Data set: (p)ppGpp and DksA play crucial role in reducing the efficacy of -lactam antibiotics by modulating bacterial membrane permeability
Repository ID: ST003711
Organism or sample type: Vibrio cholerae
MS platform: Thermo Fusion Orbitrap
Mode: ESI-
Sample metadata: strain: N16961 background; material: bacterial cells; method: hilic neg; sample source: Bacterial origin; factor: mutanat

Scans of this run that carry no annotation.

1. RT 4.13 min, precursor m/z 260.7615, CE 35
50.9187 (8), 62.9413 (7), 64.9872 (8), 92.9277 (10), 93.1189 (7), 108.9015 (43), 110.0978 (8), 110.8986 (100), 112.8956 (23), 180.9484 (8)

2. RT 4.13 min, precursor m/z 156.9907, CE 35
59.0135 (100)

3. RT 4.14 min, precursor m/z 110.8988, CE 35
57.8974 (78), 66.9969 (72), 67.0916 (100), 110.8982 (89)

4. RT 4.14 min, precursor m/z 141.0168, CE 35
59.0135 (100)

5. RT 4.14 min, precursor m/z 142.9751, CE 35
59.0135 (100)

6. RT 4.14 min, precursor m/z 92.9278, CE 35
65.0140 (100), 65.9981 (40), 71.8920 (38), 89.9731 (38)

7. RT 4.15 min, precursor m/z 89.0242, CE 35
65.0033 (14), 69.3223 (14), 71.0132 (16), 89.0240 (100)

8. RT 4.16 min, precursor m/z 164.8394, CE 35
56.9140 (27), 121.0291 (37), 139.9428 (30), 142.1080 (31), 147.0446 (41), 164.8374 (100)

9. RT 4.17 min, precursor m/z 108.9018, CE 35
67.9409 (59), 81.1036 (58), 81.1067 (55), 108.9014 (100)

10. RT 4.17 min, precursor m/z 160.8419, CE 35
59.0134 (16), 60.0167 (13), 107.1365 (12), 116.9282 (15), 160.8419 (100)

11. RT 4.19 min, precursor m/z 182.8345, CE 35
53.9952 (9), 57.0824 (9), 61.9879 (23), 68.0427 (9), 73.8767 (9), 93.0454 (13), 108.9016 (100), 133.0548 (9), 137.0352 (12), 152.9662 (11)

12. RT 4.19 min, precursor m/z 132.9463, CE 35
59.0135 (100), 63.0150 (14), 71.0135 (24), 89.0240 (14)

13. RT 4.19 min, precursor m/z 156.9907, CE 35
59.0135 (100)

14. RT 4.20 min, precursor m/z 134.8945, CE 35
59.0134 (5), 99.9254 (34), 107.0498 (5), 134.8942 (100)

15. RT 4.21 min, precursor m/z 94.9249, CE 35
68.8294 (83), 71.4185 (100), 72.1973 (96), 80.0228 (91), 82.7301 (85), 92.0997 (93)

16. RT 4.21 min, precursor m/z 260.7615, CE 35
62.9270 (9), 108.9014 (40), 110.8986 (100), 112.8959 (29), 113.9809 (10), 114.9728 (10), 152.8917 (10), 173.9019 (10), 190.0509 (10), 233.9515 (9)

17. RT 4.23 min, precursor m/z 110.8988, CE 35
56.9771 (100), 69.8901 (76), 77.8885 (80)

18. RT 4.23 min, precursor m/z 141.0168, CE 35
59.0135 (100)

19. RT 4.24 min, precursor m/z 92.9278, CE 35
51.0182 (29), 52.0258 (33), 64.0062 (35), 65.0140 (100), 66.0345 (34)

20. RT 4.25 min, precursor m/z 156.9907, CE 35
59.0135 (100)

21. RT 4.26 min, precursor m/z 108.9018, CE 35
50.9699 (89), 66.0705 (100), 73.5823 (91), 82.4838 (94), 83.1665 (86), 84.6369 (96), 102.3846 (87), 108.9010 (90)

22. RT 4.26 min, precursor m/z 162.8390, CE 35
59.9697 (15), 61.9878 (51), 91.0194 (16), 119.0497 (17), 123.8436 (15), 162.8386 (100)

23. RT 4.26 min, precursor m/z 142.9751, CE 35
59.0135 (100)

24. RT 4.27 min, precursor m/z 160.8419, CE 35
59.0132 (9), 61.9878 (9), 92.9279 (9), 103.8609 (8), 116.9282 (24), 160.8417 (100)

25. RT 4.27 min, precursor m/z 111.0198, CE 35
51.9692 (68), 56.9658 (48), 81.9547 (44), 111.0196 (100)

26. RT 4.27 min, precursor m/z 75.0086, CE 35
75.0084 (100)

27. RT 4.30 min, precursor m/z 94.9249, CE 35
52.4126 (100), 52.6525 (97), 57.6539 (84), 59.2818 (91), 69.8987 (88), 71.3656 (84), 77.0333 (85)

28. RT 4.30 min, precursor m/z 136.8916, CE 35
66.0346 (12), 93.0455 (100), 136.8914 (4)

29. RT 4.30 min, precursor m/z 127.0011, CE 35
57.6399 (10), 59.0135 (100), 61.5850 (10), 64.2187 (8), 68.8622 (8), 69.2848 (9), 69.9301 (8), 75.6574 (8), 103.9467 (11), 112.7020 (9)

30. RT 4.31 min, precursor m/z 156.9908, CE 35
59.0135 (100)

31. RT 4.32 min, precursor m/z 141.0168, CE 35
59.0135 (100)

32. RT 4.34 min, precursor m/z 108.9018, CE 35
53.1909 (58), 60.6557 (59), 63.2511 (55), 67.3321 (62), 71.5667 (61), 95.2006 (57), 101.7589 (67), 108.9014 (100)

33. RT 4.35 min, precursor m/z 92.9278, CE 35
59.0134 (87), 64.0921 (53), 65.0141 (100), 86.9154 (58), 87.9165 (55), 89.9559 (51), 92.9276 (80)

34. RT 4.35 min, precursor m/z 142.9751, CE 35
59.0135 (100)

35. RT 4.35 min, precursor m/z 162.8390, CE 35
59.9368 (14), 61.9879 (50), 92.9635 (15), 162.8385 (100)

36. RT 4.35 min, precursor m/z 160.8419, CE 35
54.0433 (15), 59.0134 (22), 68.0506 (15), 79.1078 (17), 160.8417 (100)

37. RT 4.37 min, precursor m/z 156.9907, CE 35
59.0135 (100)

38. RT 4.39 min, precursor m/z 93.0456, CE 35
50.3596 (93), 68.1160 (77), 79.9539 (85), 86.2248 (89), 89.0633 (74), 93.0452 (100)

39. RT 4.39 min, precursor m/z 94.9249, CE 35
68.9133 (97), 82.8908 (82), 85.8039 (100)

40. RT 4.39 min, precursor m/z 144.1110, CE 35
60.0167 (57), 61.9880 (67), 82.0294 (61), 117.8999 (42), 144.1106 (100)

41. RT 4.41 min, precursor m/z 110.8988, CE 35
54.0765 (94), 60.0120 (100), 85.9876 (92)

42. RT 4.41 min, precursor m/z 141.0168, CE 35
59.0135 (100)

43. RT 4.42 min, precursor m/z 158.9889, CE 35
59.0135 (100), 61.0176 (4)

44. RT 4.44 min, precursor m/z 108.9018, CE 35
59.5216 (88), 61.7516 (76), 63.8108 (84), 65.1264 (81), 76.5861 (84), 79.3508 (92), 80.2561 (88), 80.3702 (89), 99.7070 (78), 108.9013 (100)

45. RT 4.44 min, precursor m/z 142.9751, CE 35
59.0135 (100)

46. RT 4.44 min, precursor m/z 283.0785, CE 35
61.9880 (100)

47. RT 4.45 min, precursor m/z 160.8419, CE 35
59.0134 (36), 102.1153 (15), 148.8067 (14), 160.8414 (100)

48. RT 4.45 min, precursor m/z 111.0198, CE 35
53.0564 (40), 67.0308 (35), 81.9168 (32), 103.9092 (34), 105.8920 (38), 111.0194 (100)

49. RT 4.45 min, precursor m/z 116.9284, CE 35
59.0135 (30), 73.0292 (100), 99.9252 (38), 116.9279 (25)

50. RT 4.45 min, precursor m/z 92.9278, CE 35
52.8398 (62), 59.0134 (79), 61.3126 (53), 65.0141 (100), 69.8632 (55), 72.8655 (64), 75.3629 (58), 88.2805 (59), 92.9277 (83)

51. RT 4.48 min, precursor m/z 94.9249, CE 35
50.9512 (94), 59.8180 (90), 64.8034 (88), 71.6191 (100), 72.3508 (97), 79.5596 (86), 80.8716 (100), 86.5849 (100)

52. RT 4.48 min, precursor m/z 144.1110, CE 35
50.5254 (32), 54.2644 (29), 61.9879 (66), 68.3792 (31), 69.7479 (35), 72.5612 (33), 87.4094 (36), 104.2701 (31), 134.3299 (33), 144.1104 (100)

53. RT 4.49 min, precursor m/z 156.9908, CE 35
59.0135 (100)

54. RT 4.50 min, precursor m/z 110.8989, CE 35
54.5027 (97), 62.8148 (94), 62.8931 (84), 67.4106 (99), 80.6322 (79), 107.3985 (100), 109.3275 (95)

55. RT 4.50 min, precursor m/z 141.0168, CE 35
59.0135 (100)

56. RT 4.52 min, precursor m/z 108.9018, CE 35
51.4559 (100), 61.4313 (85), 61.4351 (92), 67.4026 (83), 70.0835 (87), 70.6034 (84), 73.7615 (90), 86.6872 (83), 89.8473 (97), 103.6828 (85)

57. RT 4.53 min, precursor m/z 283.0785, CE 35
61.9880 (100)

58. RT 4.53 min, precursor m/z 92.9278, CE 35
50.9722 (69), 52.9606 (57), 59.0133 (85), 64.0062 (74), 65.0141 (100)

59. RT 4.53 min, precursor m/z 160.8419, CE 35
59.0134 (27), 70.0575 (10), 116.9279 (18), 119.9919 (10), 160.8417 (100)

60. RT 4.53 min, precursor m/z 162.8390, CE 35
50.4394 (16), 53.7588 (16), 61.9879 (39), 76.0094 (21), 76.7002 (19), 82.3157 (17), 95.6744 (18), 133.2940 (18), 145.5127 (16), 162.8384 (100)

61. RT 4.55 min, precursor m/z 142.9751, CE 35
59.0135 (100)

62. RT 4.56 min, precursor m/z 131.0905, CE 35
73.9576 (13), 75.0604 (14), 76.0043 (14), 87.0447 (26), 100.0918 (14), 131.0902 (100)

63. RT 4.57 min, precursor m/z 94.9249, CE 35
55.4173 (87), 58.2358 (84), 69.5748 (83), 75.4575 (81), 78.2178 (100)

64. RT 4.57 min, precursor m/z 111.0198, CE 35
53.0172 (61), 58.1324 (53), 70.9783 (56), 72.8447 (58), 82.5012 (58), 85.1494 (52), 97.3538 (55), 108.2026 (56), 111.0195 (100)

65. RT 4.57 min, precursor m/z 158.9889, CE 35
59.0135 (100), 60.0168 (4), 61.0176 (5)

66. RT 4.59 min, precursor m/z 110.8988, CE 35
53.0009 (75), 57.3105 (78), 57.4411 (81), 66.0343 (100), 70.5436 (83), 88.6282 (80), 92.6148 (75), 96.2137 (81), 108.5160 (80), 110.8983 (77)

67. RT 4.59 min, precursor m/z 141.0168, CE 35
59.0135 (100)

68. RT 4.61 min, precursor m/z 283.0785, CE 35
61.9880 (100)

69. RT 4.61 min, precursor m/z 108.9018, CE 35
59.0863 (90), 72.5607 (81), 82.9890 (79), 108.9016 (100)

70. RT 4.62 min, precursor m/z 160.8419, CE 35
59.0134 (19), 84.1040 (11), 131.9638 (17), 137.9484 (13), 160.8415 (100)

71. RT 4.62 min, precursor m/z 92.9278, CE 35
50.0046 (45), 52.9518 (51), 59.0134 (49), 62.0601 (42), 65.0141 (100), 85.8828 (44)

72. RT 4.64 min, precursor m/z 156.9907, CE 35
59.0135 (100)

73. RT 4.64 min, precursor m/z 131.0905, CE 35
58.0199 (11), 86.0341 (13), 87.0446 (22), 131.0903 (100)

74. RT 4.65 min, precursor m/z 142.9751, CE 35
59.0135 (100)

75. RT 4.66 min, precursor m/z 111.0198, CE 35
52.5049 (50), 55.3395 (53), 111.0196 (100)

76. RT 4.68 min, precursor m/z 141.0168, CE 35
59.0135 (100)

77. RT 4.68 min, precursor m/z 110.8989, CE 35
55.0964 (95), 55.2856 (86), 56.2256 (81), 69.6671 (87), 70.0208 (85), 74.2743 (100), 83.8749 (99), 87.1543 (84)

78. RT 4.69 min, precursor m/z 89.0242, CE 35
50.9446 (32), 64.3495 (28), 71.9735 (32), 75.3651 (26), 89.0238 (100)

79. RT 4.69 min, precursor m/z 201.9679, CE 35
51.6106 (4), 57.1549 (4), 68.8704 (3), 70.2835 (4), 75.1582 (4), 78.0710 (4), 94.5680 (4), 120.5300 (4), 128.0349 (100), 140.3638 (4)

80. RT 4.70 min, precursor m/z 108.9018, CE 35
59.5080 (77), 62.6739 (90), 63.4008 (86), 65.1021 (100), 65.2244 (79), 76.6296 (85), 77.7523 (86), 107.1833 (85)

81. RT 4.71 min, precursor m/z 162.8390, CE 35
54.8951 (11), 61.9879 (22), 62.9912 (11), 81.9275 (11), 92.9989 (11), 154.0768 (12), 162.8388 (100)

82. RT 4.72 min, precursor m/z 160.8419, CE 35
59.0135 (26), 60.0193 (12), 71.0133 (22), 95.0327 (11), 98.9633 (12), 99.0165 (11), 160.8418 (100)

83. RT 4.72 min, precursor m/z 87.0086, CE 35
63.2846 (84), 64.0220 (100), 70.7980 (98), 73.5897 (79)

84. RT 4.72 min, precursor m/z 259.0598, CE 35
54.9038 (16), 59.0134 (20), 78.9184 (29), 108.9016 (100), 110.8986 (94), 149.9690 (13), 149.9922 (15), 150.0007 (18), 161.0273 (14), 221.8418 (35)

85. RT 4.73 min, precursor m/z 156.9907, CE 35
59.0135 (100)

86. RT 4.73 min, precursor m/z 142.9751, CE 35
59.0135 (100)

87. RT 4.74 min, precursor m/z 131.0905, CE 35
56.8910 (7), 87.0447 (17), 119.0405 (9), 131.0902 (100)

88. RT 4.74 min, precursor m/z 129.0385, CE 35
62.9229 (41), 67.0723 (49), 91.9116 (38), 129.0381 (100)

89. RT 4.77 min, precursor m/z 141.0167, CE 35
59.0135 (100)

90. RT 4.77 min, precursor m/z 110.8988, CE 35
66.0346 (100), 67.6606 (76), 86.3241 (87), 100.5383 (81)

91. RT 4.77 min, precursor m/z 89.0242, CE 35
52.9184 (26), 53.9205 (34), 54.3632 (26), 56.8343 (33), 60.4042 (26), 70.1231 (28), 70.8469 (25), 89.0239 (100)

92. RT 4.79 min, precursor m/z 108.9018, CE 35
66.9717 (89), 69.9707 (92), 79.9092 (81), 100.0039 (96), 101.1373 (81), 108.9015 (100)

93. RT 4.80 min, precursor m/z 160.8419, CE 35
58.0521 (6), 59.0133 (11), 71.0133 (12), 72.9925 (6), 87.8669 (5), 97.9450 (7), 154.8153 (5), 160.8417 (100)

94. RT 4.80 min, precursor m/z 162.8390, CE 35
61.0385 (2), 79.9204 (3), 119.0495 (3), 130.0371 (2), 162.8384 (100)

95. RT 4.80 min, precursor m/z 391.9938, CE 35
92.9277 (12), 94.9248 (13), 108.9016 (100), 150.0418 (19), 282.0841 (17), 356.0170 (3)

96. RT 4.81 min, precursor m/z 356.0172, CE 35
52.9157 (10), 87.0082 (10), 133.0152 (18), 134.8940 (14), 150.0416 (100), 151.0255 (29), 211.2383 (8), 282.0839 (68), 283.0678 (14), 306.2216 (10)

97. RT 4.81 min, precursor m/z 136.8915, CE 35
93.0342 (61), 93.0453 (21), 99.9254 (23), 126.0259 (13), 136.8912 (100)

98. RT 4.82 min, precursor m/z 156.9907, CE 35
59.0135 (100)

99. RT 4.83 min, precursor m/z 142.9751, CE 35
59.0135 (100)

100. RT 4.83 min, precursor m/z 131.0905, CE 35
54.0279 (10), 87.0446 (26), 131.0903 (100)
